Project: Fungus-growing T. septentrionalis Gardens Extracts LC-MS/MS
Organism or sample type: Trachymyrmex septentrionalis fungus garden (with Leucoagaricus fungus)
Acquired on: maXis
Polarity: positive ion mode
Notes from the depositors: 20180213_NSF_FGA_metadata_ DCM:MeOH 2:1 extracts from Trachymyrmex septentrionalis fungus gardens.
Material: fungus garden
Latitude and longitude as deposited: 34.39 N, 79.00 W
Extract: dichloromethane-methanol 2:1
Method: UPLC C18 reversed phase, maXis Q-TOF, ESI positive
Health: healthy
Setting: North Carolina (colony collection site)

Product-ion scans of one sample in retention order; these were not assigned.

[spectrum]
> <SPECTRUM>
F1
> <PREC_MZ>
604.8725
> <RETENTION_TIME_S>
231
       M/Z  Abundance
---------------------
   102.067         15
   115.072          6
   117.082          5
   133.085        100
   134.093         13
   142.096          6
   155.097         16
   168.092          5
   175.094          8
   177.113         59
   178.110          8
   193.100          5
   199.102          5
   199.131          5
   219.006          5
   221.133         12
   221.163          5
   225.155          6

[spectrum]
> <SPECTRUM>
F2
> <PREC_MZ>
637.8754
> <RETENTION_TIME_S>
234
       M/Z  Abundance
---------------------
   133.081        100
   134.078         10
   134.119          9
   144.067         17
   166.093         26
   175.116          8
   177.109         59
   177.142         16
   178.102          9
   178.132          9
   221.128         15
   221.153         11
   239.095         11
   309.198         12
   539.993          8
   601.984         19
   602.027         29
   612.859         10

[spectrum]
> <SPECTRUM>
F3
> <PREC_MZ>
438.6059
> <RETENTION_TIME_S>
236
       M/Z  Abundance
---------------------
   102.069         24
   102.091         18
   115.082         18
   117.092         15
   124.084         24
   133.086        100
   135.100         19
   152.059         18
   152.920         14
   155.088         18
   177.117         39
   221.148         26
   241.111         18
   265.119         17
   350.177         13
   391.196         14
   394.218         15
   399.194         16

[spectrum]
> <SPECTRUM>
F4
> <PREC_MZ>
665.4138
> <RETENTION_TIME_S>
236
       M/Z  Abundance
---------------------
   133.087         13
   177.111          7
   188.106          5
   622.030        100
   623.035         16

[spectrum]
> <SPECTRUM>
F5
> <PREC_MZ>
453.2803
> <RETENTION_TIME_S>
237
       M/Z  Abundance
---------------------
   102.067         27
   124.086         33
   131.055         24
   133.086        100
   134.101         18
   145.006         19
   146.097         17
   159.112         25
   177.110         66
   177.144         21
   222.135         16
   259.058         19
   262.110         17
   292.919         18
   351.242         17
   369.824         22
   374.708         19
   402.197         20

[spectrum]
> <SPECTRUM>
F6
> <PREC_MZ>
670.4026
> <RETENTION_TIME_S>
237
       M/Z  Abundance
---------------------
   102.068          7
   102.082          4
   124.082          6
   133.085         44
   155.093          5
   177.112         20
   177.145          4
   221.136          9
   540.007          6
   579.228          4
   601.976          5
   602.016          5
   622.010        100
   622.157          7
   623.032         38
   623.153          8
   624.005          5
   624.035          6

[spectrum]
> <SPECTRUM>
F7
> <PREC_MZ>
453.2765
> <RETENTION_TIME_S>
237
       M/Z  Abundance
---------------------
   102.069         15
   117.097         15
   124.080         17
   131.066         13
   133.085        100
   134.085         16
   146.092         27
   177.118         14
   219.051         15
   221.136         19
   238.048         12
   285.947         15
   293.184         13
   327.212         13
   336.118         13
   349.192         19
   376.213         14
   435.961         12

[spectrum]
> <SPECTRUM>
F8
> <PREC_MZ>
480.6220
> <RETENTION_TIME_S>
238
       M/Z  Abundance
---------------------
   133.082         64
   137.057         35
   144.082         37
   145.030         33
   177.121        100
   188.105         29
   196.085         42
   199.096         28
   221.134         52
   223.111         39
   240.126         28
   262.115         62
   283.176         34
   437.228         38

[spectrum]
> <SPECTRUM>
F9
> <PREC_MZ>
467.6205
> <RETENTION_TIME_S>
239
       M/Z  Abundance
---------------------
   102.063         21
   124.084         18
   133.081         58
   146.099         16
   147.096         17
   159.106         17
   176.002         13
   177.114        100
   218.982         15
   221.151         14
   227.066         14
   272.947         17
   273.144         21
   305.160         15
   306.175         15
   364.223         13
   391.199         26
   437.198         13

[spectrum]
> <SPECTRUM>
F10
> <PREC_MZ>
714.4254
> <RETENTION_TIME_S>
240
       M/Z  Abundance
---------------------
   102.065         17
   124.078         13
   133.086        100
   144.074         12
   175.098         27
   175.136         15
   177.114         60
   178.120         21
   179.119         11
   188.099         11
   201.077         11
   221.142         16
   267.216         11
   309.169         11
   335.186         15
   342.023         13
   677.974         11
   711.870         14

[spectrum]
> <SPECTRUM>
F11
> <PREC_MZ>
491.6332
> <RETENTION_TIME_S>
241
       M/Z  Abundance
---------------------
   102.068         20
   111.072          7
   124.078         19
   131.073         10
   133.083        100
   144.085          7
   146.101          7
   169.054          8
   175.096          7
   177.110         29
   188.097          7
   221.137         14
   222.147          9
   233.070          7
   283.151          7
   349.185         12
   393.231          8
   478.260          7

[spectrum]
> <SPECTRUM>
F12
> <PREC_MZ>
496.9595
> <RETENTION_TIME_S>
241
       M/Z  Abundance
---------------------
   102.065         15
   113.076         14
   124.081         20
   133.086        100
   166.071         12
   166.093         39
   177.114         68
   188.096         12
   221.149         12
   329.204         12
   331.173         11
   339.168         11
   349.176         13
   393.202         11
   419.247         14
   437.237         21
   479.240         15
   481.913         17

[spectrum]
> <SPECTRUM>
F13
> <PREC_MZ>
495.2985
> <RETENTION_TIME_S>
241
       M/Z  Abundance
---------------------
   102.065         10
   117.086          9
   124.091         10
   133.091        100
   155.100          9
   168.112         12
   174.067          9
   177.114         49
   178.119         10
   221.133         12
   233.074         11
   240.096          8
   251.085         11
   273.060          8
   288.154          8
   347.180          9
   358.882          9
   437.234         12

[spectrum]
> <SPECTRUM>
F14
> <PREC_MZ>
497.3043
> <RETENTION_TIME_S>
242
       M/Z  Abundance
---------------------
   111.066         10
   122.062          7
   131.067          8
   133.081        100
   137.059          8
   144.073         17
   168.108          9
   177.109         40
   217.097          9
   221.132         10
   231.000          8
   249.105          8
   287.134         12
   314.151          8
   393.187          8
   394.198         10
   435.323          8
   465.250          9

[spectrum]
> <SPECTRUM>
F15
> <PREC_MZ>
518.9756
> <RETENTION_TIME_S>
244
       M/Z  Abundance
---------------------
   102.062         12
   110.991          7
   111.077          7
   117.095          7
   124.080         17
   131.078          9
   133.086        100
   134.084         10
   144.059          8
   144.075         12
   155.099         15
   175.101         10
   177.112         69
   179.126          8
   221.142         19
   234.102          7
   289.163          7
   359.189         10

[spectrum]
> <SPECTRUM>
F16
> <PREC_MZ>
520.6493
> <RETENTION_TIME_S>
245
       M/Z  Abundance
---------------------
   111.074         25
   113.059         42
   133.085        100
   175.096         13
   177.114         67
   211.017         19
   241.048         17
   257.103         13
   312.939         15
   327.184         16
   420.942         15
   454.861         15
   464.764         14
   464.920         15
   473.247         21
   476.271         16
   489.700         14
   490.733         14

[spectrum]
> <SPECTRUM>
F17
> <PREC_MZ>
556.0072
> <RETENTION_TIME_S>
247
       M/Z  Abundance
---------------------
   102.061         16
   124.079         43
   131.066         21
   133.086        100
   146.083         37
   164.100         14
   166.152         14
   175.083         15
   177.103         59
   177.129         20
   180.116         26
   221.121         28
   239.138         15
   271.099         14
   305.158         14
   437.212         18
   466.933         15
   544.673         20

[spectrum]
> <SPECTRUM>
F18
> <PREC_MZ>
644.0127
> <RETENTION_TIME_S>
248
       M/Z  Abundance
---------------------
   111.074         13
   133.083         17
   228.905         16
   255.163         14
   298.758         13
   337.164         13
   373.919         17
   469.226         19
   499.066         14
   509.574         13
   562.004         21
   581.985         14
   601.995        100
   602.997         21
   603.038         21
   638.984         16
   639.978         14
   644.007         77

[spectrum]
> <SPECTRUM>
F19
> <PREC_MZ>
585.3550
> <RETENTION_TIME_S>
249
       M/Z  Abundance
---------------------
   124.076         17
   133.082        100
   144.077         16
   146.089         13
   161.110         10
   166.087         11
   175.092          7
   177.111         64
   188.099          9
   190.120         11
   221.145         15
   283.179          9
   349.177         10
   375.196          7
   391.183         10
   393.228          7
   437.241          8
   558.008          7

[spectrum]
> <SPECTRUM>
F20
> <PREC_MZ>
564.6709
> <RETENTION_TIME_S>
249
       M/Z  Abundance
---------------------
   102.068         40
   117.090         20
   124.084         12
   131.066         10
   133.082        100
   146.093         63
   166.091         24
   177.110         60
   188.100         22
   207.050         13
   232.131         16
   251.112         15
   261.118         12
   317.090         16
   341.232         11
   369.138         13
   440.080         17
   462.957         10

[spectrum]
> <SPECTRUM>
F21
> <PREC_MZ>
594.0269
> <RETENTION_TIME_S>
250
       M/Z  Abundance
---------------------
   102.061         28
   124.082         15
   131.057         11
   133.088         93
   135.146         15
   139.030         11
   146.097         30
   155.102         17
   177.109        100
   178.016         14
   208.886         11
   235.072         10
   247.114         15
   328.682         11
   336.827         11
   528.602         11
   555.253         12
   567.063         37

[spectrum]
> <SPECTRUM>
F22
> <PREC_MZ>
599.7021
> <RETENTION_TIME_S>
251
       M/Z  Abundance
---------------------
   102.071         50
   131.065         19
   133.087        100
   133.131         20
   146.092         35
   161.118         31
   175.095         23
   177.115         70
   190.123         24
   210.136         21
   221.134         20
   239.158         19
   243.121         29
   327.182         19
   347.183         20
   475.722         22
   567.066         21
   581.297         30

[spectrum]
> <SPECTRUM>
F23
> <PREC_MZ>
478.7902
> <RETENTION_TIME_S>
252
       M/Z  Abundance
---------------------
   121.061         15
   124.082         18
   133.084        100
   144.078         18
   149.055         14
   152.067         23
   166.059         15
   177.113         33
   193.063         15
   196.089         15
   221.128         18
   242.860         15
   283.175         19
   328.170         14
   382.149         15
   393.217         17
   437.226         17
   444.203         17

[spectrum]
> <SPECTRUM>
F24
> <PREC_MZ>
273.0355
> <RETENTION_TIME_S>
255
       M/Z  Abundance
---------------------
   111.988         16
   116.047         11
   129.990         17
   130.022          7
   144.043        100
   145.048         13
   148.032          5
   238.074          6
   255.017          4

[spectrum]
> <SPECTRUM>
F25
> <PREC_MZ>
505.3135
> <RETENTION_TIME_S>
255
       M/Z  Abundance
---------------------
   117.083         21
   117.098         22
   124.084         44
   133.083        100
   159.111         16
   161.076         17
   162.112         22
   177.105         28
   182.049         21
   185.011         17
   209.111         16
   221.157         24
   247.006         15
   265.162         16
   300.087         15
   305.146         16
   351.200         15
   370.989         19

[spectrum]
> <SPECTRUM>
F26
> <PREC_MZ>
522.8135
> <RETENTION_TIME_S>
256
       M/Z  Abundance
---------------------
   102.067         17
   111.075          7
   113.059         13
   115.073          7
   117.091          7
   124.079         18
   131.069          8
   133.086        100
   134.085         11
   138.027          8
   155.105          7
   166.099          9
   177.119         43
   188.102          9
   221.141         17
   226.088          7
   262.128         10
   283.177          7

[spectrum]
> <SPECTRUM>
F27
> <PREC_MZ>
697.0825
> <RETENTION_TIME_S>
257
       M/Z  Abundance
---------------------
   111.073         11
   113.063         10
   117.094         24
   124.072          8
   124.098         10
   131.077         17
   133.087        100
   144.071         11
   155.099         25
   164.098         10
   168.102         10
   177.116         24
   178.028          9
   184.037          8
   221.142         21
   243.173          8
   546.515          9
   565.026          9

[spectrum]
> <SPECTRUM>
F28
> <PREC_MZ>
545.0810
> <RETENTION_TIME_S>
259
       M/Z  Abundance
---------------------
   102.071         41
   105.063         11
   117.092         13
   133.089        100
   134.095         15
   152.064         11
   177.038         11
   177.119         55
   189.058         12
   192.000         11
   199.098         13
   199.136         16
   221.141         19
   232.140         11
   240.121         14
   393.152         13
   494.017         17
   530.349         12

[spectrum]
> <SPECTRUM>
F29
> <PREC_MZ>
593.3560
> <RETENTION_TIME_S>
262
       M/Z  Abundance
---------------------
   102.067          6
   131.071          6
   133.086        100
   144.072          7
   146.093         14
   155.094          8
   159.101          6
   168.105         13
   177.112         58
   179.031          7
   196.083          7
   221.140         21
   353.209          6
   371.230          6
   393.204          5
   446.241          5
   481.263         14
   581.820          5

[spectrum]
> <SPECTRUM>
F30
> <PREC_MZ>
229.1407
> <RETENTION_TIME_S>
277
       M/Z  Abundance
---------------------
    95.108         23
   101.055        100
   102.066         18
   109.041         12
   111.043         56
   111.111         17
   112.049         22
   116.044         16
   129.052         18
   130.052         15
   135.075         14
   144.045         53
   145.020         15
   145.945          5
   147.111         15
   189.125         11
   215.099         15

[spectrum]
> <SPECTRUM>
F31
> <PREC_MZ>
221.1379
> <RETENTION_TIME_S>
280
       M/Z  Abundance
---------------------
   188.962         28
   191.005         20
   196.977         23
   201.183         29
   207.029        100
   209.012         15

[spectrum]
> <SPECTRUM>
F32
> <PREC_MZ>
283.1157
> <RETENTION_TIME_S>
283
       M/Z  Abundance
---------------------
    97.063         11
   107.076         12
   119.046        100
   119.078         13
   133.097         12
   140.113         13
   148.014         19
   149.130         21
   152.140         12
   153.093         14
   158.099         12
   167.988         31
   201.081         13
   208.134         17
   222.044         21
   224.014         23
   225.022         13
   236.206         13

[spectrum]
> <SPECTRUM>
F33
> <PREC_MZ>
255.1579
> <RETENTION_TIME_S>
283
       M/Z  Abundance
---------------------
   109.099         17
   110.105         18
   125.098         21
   135.075         36
   136.054         19
   137.096         46
   139.071         45
   149.129         52
   151.117         22
   151.144         45
   158.106         18
   177.134         27
   191.141         25
   195.133        100
   196.137         29
   216.123         18
   227.091         18
   235.083         21

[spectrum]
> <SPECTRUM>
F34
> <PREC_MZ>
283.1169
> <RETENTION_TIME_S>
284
       M/Z  Abundance
---------------------
    97.066          6
   119.051        100
   120.051         10
   135.084          7
   137.100          6
   149.136          7
   151.148          5
   163.080          8
   167.992          9
   168.999          9
   195.144          5
   208.136         12
   216.918          6
   222.049          6
   226.153          6
   236.203          7
   237.202          6
   264.196         12

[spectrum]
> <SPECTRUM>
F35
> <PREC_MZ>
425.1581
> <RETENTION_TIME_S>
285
       M/Z  Abundance
---------------------
   119.049         69
   145.052         64
   187.945         67
   199.042         75
   234.089         77
   244.107         78
   247.048         68
   261.075         87
   290.156         76
   296.204        100
   305.127         52
   320.757         71
   325.325         51
   330.051         65
   331.193         49
   340.013         85
   365.270         52
   378.284         79

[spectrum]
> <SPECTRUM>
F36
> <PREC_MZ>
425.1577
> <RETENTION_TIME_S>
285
       M/Z  Abundance
---------------------
   133.914          6
   165.000         10
   170.849          8
   196.097          7
   202.104          8
   235.108          7
   246.968          8
   249.931          8
   263.060          9
   266.091          6
   277.106          9
   282.152          9
   305.096         12
   322.823          7
   331.942          7
   396.755          5
   422.208          7
   425.155        100

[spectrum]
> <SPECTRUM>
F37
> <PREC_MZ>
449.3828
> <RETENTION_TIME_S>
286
       M/Z  Abundance
---------------------
   225.194        100
   226.197         16
   239.038          4
   337.025         19
   393.079         11

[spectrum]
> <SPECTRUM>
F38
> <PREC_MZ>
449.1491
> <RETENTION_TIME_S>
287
       M/Z  Abundance
---------------------
   151.019          8
   152.063          9
   163.028          9
   176.013          9
   181.024          9
   202.117          9
   225.198        100
   226.197         32
   233.055         10
   246.883          8
   254.977         14
   336.988         17
   337.021         76
   338.015         18
   341.239          9
   393.080         50
   394.090         26
   447.549          9

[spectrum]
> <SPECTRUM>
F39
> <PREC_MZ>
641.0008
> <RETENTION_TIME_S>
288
       M/Z  Abundance
---------------------
   133.076         24
   134.093         14
   157.085         15
   169.083         17
   177.110         18
   178.120         22
   188.104         12
   193.132         15
   209.109         13
   218.096         14
   284.124         12
   375.187         17
   399.084         19
   493.006         14
   507.934         13
   602.032        100
   618.942         16
   640.998         22

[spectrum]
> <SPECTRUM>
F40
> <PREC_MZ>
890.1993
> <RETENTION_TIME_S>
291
       M/Z  Abundance
---------------------
   133.080         13
   269.168        100
   324.805         11
   336.058         13
   399.088         10
   452.920         12
   465.027         10
   471.403         14
   475.192         10
   514.201         13
   518.877         13
   596.483         13
   628.631         11
   644.001         41
   644.120         10
   670.605         11
   672.981         11
   780.992         14

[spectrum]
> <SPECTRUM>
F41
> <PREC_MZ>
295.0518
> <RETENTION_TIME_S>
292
       M/Z  Abundance
---------------------
   124.072         13
   144.043        100
   144.115         10
   145.045         12
   145.096         11
   149.998         52
   152.011         97
   152.059         16
   168.001         17
   170.097         12
   171.136         49
   177.995         93
   178.973         20
   195.950         12
   196.004         67
   248.907         14
   276.108         19
   283.088         10

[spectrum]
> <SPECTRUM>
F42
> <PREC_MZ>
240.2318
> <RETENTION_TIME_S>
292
       M/Z  Abundance
---------------------
    95.086          8
   116.994         17
   119.037          8
   119.075          7
   136.125         11
   148.072         10
   149.065          9
   152.131          6
   152.911          8
   177.184         16
   178.121         41
   179.132         13
   183.122          6
   183.177         12
   184.187          8
   199.232          7
   204.035         11
   240.233        100

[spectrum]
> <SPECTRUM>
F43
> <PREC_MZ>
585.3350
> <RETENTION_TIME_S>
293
       M/Z  Abundance
---------------------
   123.117         39
   132.047          8
   133.073         11
   159.047         18
   216.120        100
   217.086          8
   266.013          9
   307.029         10
   371.209         12
   372.219         14
   411.672         10
   455.113         11
   473.826          8
   475.981         12
   511.196          9
   538.321          9
   557.990         27
   573.303         12

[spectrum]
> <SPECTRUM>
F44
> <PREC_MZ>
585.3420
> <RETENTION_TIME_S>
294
       M/Z  Abundance
---------------------
   133.089         13
   139.050         13
   147.979         16
   157.097         19
   159.067         22
   216.117        100
   217.130         31
   224.147         17
   226.966         15
   269.025         16
   323.247         14
   371.196         23
   375.176         17
   392.041         13
   393.690         14
   525.063         15
   557.979         19
   565.353         13

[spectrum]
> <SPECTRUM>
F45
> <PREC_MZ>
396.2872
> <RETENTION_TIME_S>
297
       M/Z  Abundance
---------------------
   106.031         10
   121.064          9
   135.076         14
   135.096          8
   161.099          9
   170.066          8
   176.010          9
   213.113         11
   225.100          8
   226.120         11
   241.111          7
   242.046          9
   297.176        100
   298.125          9
   298.185         27
   333.231          8
   334.968          9
   377.301         11

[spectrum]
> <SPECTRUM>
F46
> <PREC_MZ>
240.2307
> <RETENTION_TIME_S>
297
       M/Z  Abundance
---------------------
    95.085          7
    98.966          4
   109.061          3
   109.099          6
   121.101          3
   124.991          3
   136.100          5
   144.031          3
   148.015          4
   165.157          3
   178.116          6
   179.122          4
   179.993          7
   180.985          4
   182.988          3
   183.174         11
   184.176          3
   240.229        100

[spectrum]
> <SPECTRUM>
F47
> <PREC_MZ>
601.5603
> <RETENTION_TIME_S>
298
       M/Z  Abundance
---------------------
   240.230        100
   241.233         16
   301.293         23

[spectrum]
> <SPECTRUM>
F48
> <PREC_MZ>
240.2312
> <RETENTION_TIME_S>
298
       M/Z  Abundance
---------------------
    95.097         26
   105.069         45
   109.098         47
   111.870         15
   114.945         35
   119.041         28
   136.114         36
   142.865         41
   165.156         22
   166.974         32
   175.004         17
   178.101         22
   178.124         66
   179.989        100
   181.988         41
   183.171         38
   184.168         44
   209.089         33

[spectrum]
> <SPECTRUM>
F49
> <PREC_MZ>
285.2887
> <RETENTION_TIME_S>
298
       M/Z  Abundance
---------------------
   105.046          7
   109.102          7
   118.044          7
   119.020          8
   119.047          6
   120.064          5
   155.161          5
   165.166          5
   168.007          6
   183.158          7
   183.180         11
   185.154          6
   200.038          5
   240.220        100
   241.202         13
   241.225         23
   242.157          5
   285.286          5

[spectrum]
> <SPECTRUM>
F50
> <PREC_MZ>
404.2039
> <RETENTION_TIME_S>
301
       M/Z  Abundance
---------------------
   105.064        100
   105.137          5
   106.071         13
   111.039         14
   119.060          7
   121.061         23
   126.967          7
   147.062          8
   159.071          6
   170.998          6
   185.108          6
   189.050          6
   203.104          6
   213.078          5
   274.172          6
   289.125          6
   298.053          5
   402.288          6

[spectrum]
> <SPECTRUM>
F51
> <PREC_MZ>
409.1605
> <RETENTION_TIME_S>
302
       M/Z  Abundance
---------------------
   129.072          4
   137.949          3
   191.065          3
   203.017          4
   217.201          3
   232.866          2
   252.162          3
   266.079          3
   287.076          4
   299.194          4
   313.191          3
   318.165          3
   337.169          3
   341.223          3
   349.150          3
   377.073          4
   385.158          4
   409.165        100

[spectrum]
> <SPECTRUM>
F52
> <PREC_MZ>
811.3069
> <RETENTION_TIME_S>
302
       M/Z  Abundance
---------------------
   117.995         12
   138.026         15
   176.903          8
   219.102         11
   256.101          8
   298.909          9
   304.829          9
   409.157         19
   425.126        100
   426.139         19
   427.137         19
   544.062          8
   555.046         11
   620.100         11
   635.050          9
   713.961         10
   744.947         10
   809.039          9

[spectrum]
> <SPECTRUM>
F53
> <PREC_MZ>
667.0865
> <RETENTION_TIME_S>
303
       M/Z  Abundance
---------------------
   102.057          6
   177.127          5
   202.106          5
   221.134          5
   413.111          5
   477.959         11
   477.994          7
   539.953          9
   540.046         11
   540.965          6
   541.008          9
   622.009        100
   622.179          9
   622.933          6
   622.985          8
   623.028         15
   623.082         13
   623.116         11

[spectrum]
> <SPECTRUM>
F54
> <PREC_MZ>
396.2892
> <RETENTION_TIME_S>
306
       M/Z  Abundance
---------------------
   112.998         19
   119.049         12
   147.070         17
   147.085         15
   164.020         15
   183.112         17
   200.111         13
   201.234         14
   203.094         16
   217.037         15
   223.109         12
   227.111         26
   241.125         82
   243.117         13
   297.180        100
   331.209         17
   343.096         14
   396.290         28

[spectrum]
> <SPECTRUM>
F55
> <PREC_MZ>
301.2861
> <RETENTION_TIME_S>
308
       M/Z  Abundance
---------------------
   105.075          8
   115.046          9
   139.041          6
   145.103         30
   146.108         19
   149.088          6
   173.047          8
   175.107          7
   183.169          5
   197.130         16
   221.132          9
   230.935          5
   240.232        100
   241.233         22
   250.097          6
   257.124          7
   270.059          5
   299.200         20

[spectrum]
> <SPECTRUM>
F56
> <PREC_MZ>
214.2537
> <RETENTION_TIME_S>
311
       M/Z  Abundance
---------------------
   109.068         11
   145.093          9
   146.984          6
   151.920         10
   169.944          9
   194.079          9
   195.100          7
   214.250        100

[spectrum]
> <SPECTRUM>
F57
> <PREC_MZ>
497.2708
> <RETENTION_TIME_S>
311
       M/Z  Abundance
---------------------
   154.885         59
   162.047         64
   180.983         76
   183.992         62
   187.017         59
   193.086         60
   209.055         67
   214.078         93
   217.113         64
   251.029         78
   267.080         64
   297.172         61
   301.198         67
   333.105         79
   349.867         99
   377.217        100
   397.217         79
   451.086         62

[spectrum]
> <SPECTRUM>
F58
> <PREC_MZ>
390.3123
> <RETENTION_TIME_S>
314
       M/Z  Abundance
---------------------
   127.052         11
   152.102          8
   164.099         21
   166.120          9
   175.015          7
   180.094          6
   192.096         16
   209.126         33
   210.130          7
   270.968          8
   274.209          7
   291.201        100
   292.207         21
   293.201         14
   319.129          6
   332.212          6
   372.100          5
   373.947          5

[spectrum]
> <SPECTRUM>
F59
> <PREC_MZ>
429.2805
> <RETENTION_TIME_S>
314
       M/Z  Abundance
---------------------
   136.923         22
   154.930         10
   170.077         10
   176.124         10
   177.933         11
   192.958         13
   207.005         16
   230.237         13
   239.144         15
   240.807         10
   273.220         13
   285.065          9
   287.104         10
   306.113          9
   316.028         12
   345.218          9
   363.255         13
   429.283        100

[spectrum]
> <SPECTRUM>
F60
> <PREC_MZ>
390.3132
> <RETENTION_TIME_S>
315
       M/Z  Abundance
---------------------
   107.082          8
   112.115          8
   127.053         17
   152.109          7
   153.116          6
   164.107          6
   192.106          9
   209.095          6
   209.134         18
   213.032          6
   270.935          7
   277.127          6
   291.210        100
   292.217         26
   312.100          7
   366.151          6
   372.338          7
   388.103          8

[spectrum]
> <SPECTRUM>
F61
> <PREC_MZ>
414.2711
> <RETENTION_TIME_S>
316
       M/Z  Abundance
---------------------
   116.058          6
   136.083          6
   159.003          6
   159.079        100
   160.085         18
   167.991          8
   169.982          8
   186.886          7
   237.122         60
   238.126          8
   275.017          7
   298.865          7
   299.159          6
   308.934          6
   315.172         39
   316.184         18
   331.232          6
   412.304          6

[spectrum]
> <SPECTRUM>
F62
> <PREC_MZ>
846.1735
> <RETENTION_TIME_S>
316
       M/Z  Abundance
---------------------
   147.027          8
   164.066          9
   225.145         23
   295.151          7
   305.068          8
   359.176          7
   366.959          9
   452.957          7
   523.296          9
   566.990         10
   603.861          8
   644.031        100
   644.103          8
   645.034          7
   646.077          8
   647.142          7
   714.594          7
   759.930          7

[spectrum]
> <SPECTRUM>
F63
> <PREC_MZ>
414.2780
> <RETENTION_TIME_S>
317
       M/Z  Abundance
---------------------
   144.057         16
   159.079        100
   160.077         11
   167.143         12
   192.063         14
   219.164         13
   235.170         11
   237.112         42
   237.147         20
   238.163         14
   277.178         14
   289.094         15
   313.220         17
   315.176         84
   316.192         19
   317.189         13
   335.020         14
   356.125         15

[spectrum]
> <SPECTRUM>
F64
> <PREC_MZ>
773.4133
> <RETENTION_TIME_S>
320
       M/Z  Abundance
---------------------
   174.997         12
   231.068         11
   261.113         15
   304.125         13
   331.129        100
   332.146         34
   353.233         11
   364.087         16
   387.199         23
   414.894         14
   459.097         15
   548.912         16
   575.278         12
   622.134         11
   622.501         12
   630.837         11
   655.164         13
   665.955         12

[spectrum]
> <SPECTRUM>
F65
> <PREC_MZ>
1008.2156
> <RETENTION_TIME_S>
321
       M/Z  Abundance
---------------------
   331.096          8
   331.134          8
   409.175          7
   460.928          6
   465.960          6
   492.062          6
   589.013          6
   603.944          6
   622.034        100
   622.225          9
   623.015          8
   623.070         21
   623.113          7
   624.032          7
   625.166         10
   839.933          7
   908.609          6
   967.329          6

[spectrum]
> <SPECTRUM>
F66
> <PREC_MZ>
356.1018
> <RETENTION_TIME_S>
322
       M/Z  Abundance
---------------------
   184.059          5
   189.041          5
   225.165          5
   257.052          5
   282.103         29
   284.081          6
   310.056         11
   310.099        100
   311.101         37
   328.111         12
   356.103          6

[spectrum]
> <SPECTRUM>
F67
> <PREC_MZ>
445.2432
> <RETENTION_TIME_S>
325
       M/Z  Abundance
---------------------
   101.060         13
   111.042         46
   127.074          8
   129.054         14
   155.069        100
   156.069          9
   173.080        100
   174.085         10
   211.137          5
   217.107         40
   255.155         15
   345.155         12
   445.243         18

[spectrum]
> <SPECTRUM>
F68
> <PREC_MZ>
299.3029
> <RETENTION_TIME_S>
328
       M/Z  Abundance
---------------------
   268.259        100
   269.262         19
   282.276         11

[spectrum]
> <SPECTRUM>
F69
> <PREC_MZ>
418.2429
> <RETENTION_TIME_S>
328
       M/Z  Abundance
---------------------
   101.057          9
   102.059          7
   111.036         31
   111.988          8
   119.084          8
   129.028         11
   129.047         18
   155.059         53
   173.070        100
   173.107         13
   174.070         11
   175.084          7
   211.138         14
   255.157         18
   273.164         15
   273.210          8
   401.211         69
   402.208         19

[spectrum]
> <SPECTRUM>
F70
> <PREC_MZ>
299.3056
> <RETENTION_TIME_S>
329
       M/Z  Abundance
---------------------
   268.260        100
   269.264         21
   282.274         11

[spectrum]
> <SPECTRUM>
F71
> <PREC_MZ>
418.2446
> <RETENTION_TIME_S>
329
       M/Z  Abundance
---------------------
    95.083          7
   107.078          7
   111.041         16
   118.084          6
   119.084         25
   129.053         12
   155.070         33
   156.070          7
   165.975          7
   173.079        100
   174.085          7
   211.129         11
   255.143          7
   255.166          9
   256.164         14
   273.172         11
   383.227          6
   401.216         41

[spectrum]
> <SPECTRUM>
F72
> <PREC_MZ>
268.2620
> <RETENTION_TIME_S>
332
       M/Z  Abundance
---------------------
    95.090        100
   109.111         47
   110.107         46
   124.109         52
   146.111         50
   151.073         51
   155.010         62
   163.166         53
   184.838         43
   187.109         40
   193.012         57
   202.101         47
   204.841         37
   209.124         49
   211.093         37
   225.886         37
   236.057         48
   237.071         39

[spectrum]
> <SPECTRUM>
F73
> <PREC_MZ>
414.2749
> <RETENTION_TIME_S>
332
       M/Z  Abundance
---------------------
   105.086          8
   116.050          6
   119.095          8
   122.116          8
   177.136          8
   179.066          6
   181.110          6
   209.120         10
   219.100          9
   237.138        100
   238.117         14
   238.142         34
   273.177          6
   315.180         56
   316.177         12
   316.201         23
   317.235          7
   335.204          7

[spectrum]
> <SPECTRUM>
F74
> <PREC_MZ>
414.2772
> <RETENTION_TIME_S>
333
       M/Z  Abundance
---------------------
   100.112          5
   105.064          4
   209.130         10
   237.127        100
   238.127         14
   315.177         41
   316.179         10
